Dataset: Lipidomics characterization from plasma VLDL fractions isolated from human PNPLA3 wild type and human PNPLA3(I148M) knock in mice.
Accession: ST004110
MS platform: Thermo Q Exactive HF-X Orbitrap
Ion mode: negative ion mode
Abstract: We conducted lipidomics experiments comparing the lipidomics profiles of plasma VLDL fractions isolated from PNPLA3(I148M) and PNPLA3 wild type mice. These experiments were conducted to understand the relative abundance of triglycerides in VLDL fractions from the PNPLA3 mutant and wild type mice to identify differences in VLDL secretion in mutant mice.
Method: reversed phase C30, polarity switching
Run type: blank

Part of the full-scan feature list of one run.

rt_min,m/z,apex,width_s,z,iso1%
24.73,737.5829,1.7e5,23,-,-
24.73,732.7698,1.7e5,25,-,-
24.73,595.5293,1.6e5,16,-,-
24.74,248.9374,2.6e5,10,-,-
24.74,484.4462,2.4e5,134,-,-
24.74,829.8769,2.1e5,54,-,-
24.74,715.6151,1.8e5,19,-,-
24.74,526.4545,1.5e5,27,-,-
24.74,373.2949,1.5e5,35,-,-
24.74,309.1712,1.5e5,7,-,-
24.74,248.8299,1.4e5,13,-,-
24.74,245.9890,1.4e5,6,-,-
24.74,1230.0565,1.2e5,12,-,-
24.74,244.1066,1.1e5,4,-,-
24.76,710.6764,2.7e5,58,-,-
24.76,1228.0542,2.7e5,4,-,-
24.76,428.1014,2.2e5,21,-,-
24.76,757.6487,1.9e5,29,-,-
24.76,798.6076,1.5e5,20,-,-
24.76,384.9492,1.4e5,16,-,-
24.76,1966.9375,1.4e5,14,-,-
24.76,467.9484,1.4e5,16,-,-
24.76,315.0819,1.3e5,12,-,-
24.76,1092.0872,1.1e5,7,-,-
24.77,1014.0610,1.8e5,37,-,-
24.77,400.1090,1.6e5,6,-,-
24.77,822.8005,1.4e5,10,-,-
24.77,906.8955,1.3e5,10,-,-
24.77,402.9852,1.2e5,6,-,-
24.79,556.8714,1.8e5,11,-,-
24.79,273.1207,1.7e5,26,-,-
24.79,610.5681,1.7e5,8,-,-
24.79,490.8587,1.5e5,9,-,-
24.79,301.5257,1.1e5,23,-,-
24.80,290.1194,2.7e5,54,-,-
24.80,358.0865,1.6e5,16,-,-
24.80,1012.8757,1.4e5,14,-,-
24.80,1145.9654,1.2e5,14,-,-
24.82,843.8923,1.8e5,42,-,-
24.82,442.8950,1.8e5,25,-,-
24.82,345.2637,1.7e5,33,-,-
24.82,248.7755,1.6e5,10,-,-
24.82,317.2321,1.4e5,14,-,-
24.82,249.1745,1.3e5,9,-,-
24.82,1072.9453,1.3e5,12,-,-
24.83,905.8916,1.9e5,47,-,-
24.83,951.9351,1.8e5,22,-,-
24.83,584.8416,1.3e5,6,-,-
24.85,1001.0481,1.7e5,28,-,-
24.85,727.6499,1.6e5,18,-,-
24.85,1202.0268,1.5e5,9,-,-
24.85,1015.0650,1.4e5,6,-,-
24.85,221.9994,1.3e5,13,-,-
24.85,541.4616,1.3e5,4,-,-
24.86,582.5371,2.1e5,16,-,-
24.86,637.6185,2.0e5,30,-,-
24.86,249.2193,1.5e5,22,-,-
24.86,504.8769,1.2e5,16,-,-
24.86,286.1160,1.2e5,12,-,-
24.87,930.9695,2.8e5,53,-,-
24.87,1171.9921,2.2e5,27,-,-
24.87,871.9245,1.8e5,17,-,-
24.87,975.9705,1.8e5,16,-,-
24.87,1011.8726,1.7e5,23,-,-
24.87,314.9529,1.5e5,32,-,-
24.87,498.4431,1.2e5,7,-,-
24.87,511.4551,1.2e5,3,-,-
24.89,249.0098,2.3e5,10,-,-
24.89,875.8803,2.0e5,29,-,-
24.89,294.9515,1.8e5,5,-,-
24.89,1238.1303,1.7e5,14,-,-
24.89,774.8173,1.4e5,8,-,-
24.89,248.8275,1.4e5,6,-,-
24.89,247.9801,1.3e5,50,-,-
24.89,639.5619,1.3e5,10,-,-
24.89,989.9884,1.3e5,10,-,-
24.89,341.1585,1.3e5,7,-,-
24.89,486.9526,1.1e5,7,-,-
24.90,1229.0574,2.2e5,47,-,-
24.90,221.1544,2.1e5,136,-,-
24.90,204.9701,1.5e5,30,-,-
24.90,369.3381,1.4e5,4,-,-
24.90,748.6203,1.3e5,10,-,-
24.90,262.9766,1.0e5,8,-,-
24.92,1042.9145,2.8e5,36,-,-
24.92,384.0831,2.2e5,19,-,-
24.92,665.6489,2.1e5,10,-,-
24.92,586.8383,2.0e5,44,-,-
24.92,310.9311,1.9e5,10,-,-
24.92,426.4043,1.6e5,12,-,-
24.92,257.1256,1.5e5,10,-,-
24.92,597.5735,1.4e5,5,-,-
24.92,536.8853,1.3e5,6,-,-
24.92,670.6299,1.3e5,8,-,-
24.93,237.0758,1.8e5,30,-,-
24.93,490.8582,1.2e5,7,-,-
24.95,986.0292,2.7e5,51,-,-
24.95,1144.9649,1.8e5,12,-,-
24.95,1239.1326,1.7e5,44,-,-
24.95,250.1595,1.5e5,21,-,-
24.95,426.9511,1.5e5,29,-,-
24.95,719.5878,1.4e5,20,-,-
24.95,530.4706,1.3e5,26,-,-
24.95,229.0504,1.3e5,17,-,-
24.95,278.1110,1.3e5,9,-,-
24.95,247.7955,1.2e5,6,-,-
24.95,788.8330,1.1e5,7,-,-
24.96,401.3262,2.1e5,78,-,-
24.96,399.9602,1.8e5,15,-,-
24.96,932.9500,1.4e5,7,-,-
24.98,637.5961,2.4e5,14,-,-
24.98,1257.0887,2.2e5,26,-,-
24.98,693.6578,1.9e5,15,-,-
24.98,777.7707,1.6e5,10,-,-
24.98,1042.0932,1.3e5,10,-,-
24.99,558.5032,1.4e5,36,-,-
24.99,236.9300,1.3e5,11,-,-
25.00,905.8919,2.5e5,16,-,-
25.00,1305.9605,1.7e5,5,-,-
25.00,1667.9635,1.6e5,28,-,-
25.00,816.8646,1.2e5,9,-,-
25.00,212.9106,1.2e5,6,-,-
25.00,467.9482,1.2e5,10,-,-
25.00,1129.0095,1.1e5,16,-,-
25.02,514.9219,1.7e5,40,-,-
25.02,245.9890,1.7e5,10,-,-
25.02,1036.0286,1.2e5,15,-,-
25.02,384.9489,1.1e5,10,-,-
25.03,511.4365,2.0e5,90,-,-
25.03,469.4267,1.6e5,23,-,-
25.03,1021.0385,1.2e5,7,-,-
25.03,1056.1074,1.1e5,13,-,-
25.05,385.9393,2.7e5,42,-,-
25.05,1184.0708,2.3e5,45,-,-
25.05,224.8421,2.3e5,26,-,-
25.05,850.8315,2.1e5,8,-,-
25.05,1173.9949,1.9e5,18,-,-
25.05,1266.9839,1.6e5,28,-,-
25.05,848.8533,1.6e5,23,-,-
25.05,282.0984,1.6e5,26,-,-
25.05,1238.1299,1.4e5,4,-,-
25.05,793.6303,1.4e5,27,-,-
25.05,300.9760,1.4e5,23,-,-
25.05,289.2007,1.3e5,6,-,-
25.05,448.9684,1.3e5,4,-,-
25.05,250.9807,1.1e5,10,-,-
25.06,525.4904,2.5e5,48,-,-
25.06,248.7752,1.4e5,4,-,-
25.06,315.0819,1.3e5,10,-,-
25.06,276.1039,1.0e5,16,-,-
25.08,987.0327,1.8e5,49,-,-
25.08,655.6140,1.4e5,9,-,-
25.08,683.6456,1.0e5,18,-,-
25.09,746.7856,1.8e5,22,-,-
25.09,1266.1620,1.7e5,7,-,-
25.09,522.9117,1.7e5,24,-,-
25.09,614.5663,1.5e5,49,-,-
25.09,906.8949,1.4e5,11,-,-
25.11,1144.9634,1.7e5,13,-,-
25.11,257.1256,1.5e5,10,-,-
25.11,249.0142,1.2e5,10,-,-
25.11,893.8824,1.1e5,5,-,-
25.12,230.0975,1.7e5,47,-,-
25.12,1028.0759,1.4e5,15,-,-
25.12,829.8377,1.2e5,8,-,-
25.13,490.8589,1.8e5,14,-,-
25.13,246.9775,1.8e5,55,-,-
25.13,737.5825,1.4e5,12,-,-
25.13,1256.0841,1.4e5,10,-,-
25.15,936.9433,2.1e5,16,-,-
25.15,472.9364,1.7e5,77,-,-
25.15,282.9427,1.7e5,16,-,-
25.15,249.1181,1.6e5,17,-,-
25.15,280.0901,1.6e5,14,-,-
25.15,727.6488,1.4e5,6,-,-
25.15,394.9762,1.4e5,9,-,-
25.15,1020.0320,1.4e5,13,-,-
25.15,639.5620,1.4e5,12,-,-
25.15,456.4149,1.3e5,20,-,-
25.15,344.0910,1.2e5,13,-,-
25.15,244.1067,1.2e5,18,-,-
25.16,849.8282,2.4e5,44,-,-
25.16,959.0010,1.9e5,21,-,-
25.16,794.7689,1.7e5,20,-,-
25.16,822.7997,1.7e5,22,-,-
25.16,444.9735,1.6e5,10,-,-
25.16,988.9199,1.5e5,9,-,-
25.16,959.9750,1.2e5,8,-,-
25.16,508.8944,1.2e5,8,-,-
25.16,760.8011,1.2e5,12,-,-
25.16,327.0929,1.1e5,7,-,-
25.18,714.6250,2.1e5,190,-,-
25.18,1011.8724,1.8e5,16,-,-
25.18,1667.9642,1.7e5,11,-,-
25.18,248.8284,1.4e5,17,-,-
25.18,273.1204,1.3e5,8,-,-
25.18,653.6376,1.3e5,4,-,-
25.18,805.8003,1.3e5,7,-,-
25.18,269.1398,1.2e5,12,-,-
25.18,904.9156,1.1e5,7,-,-
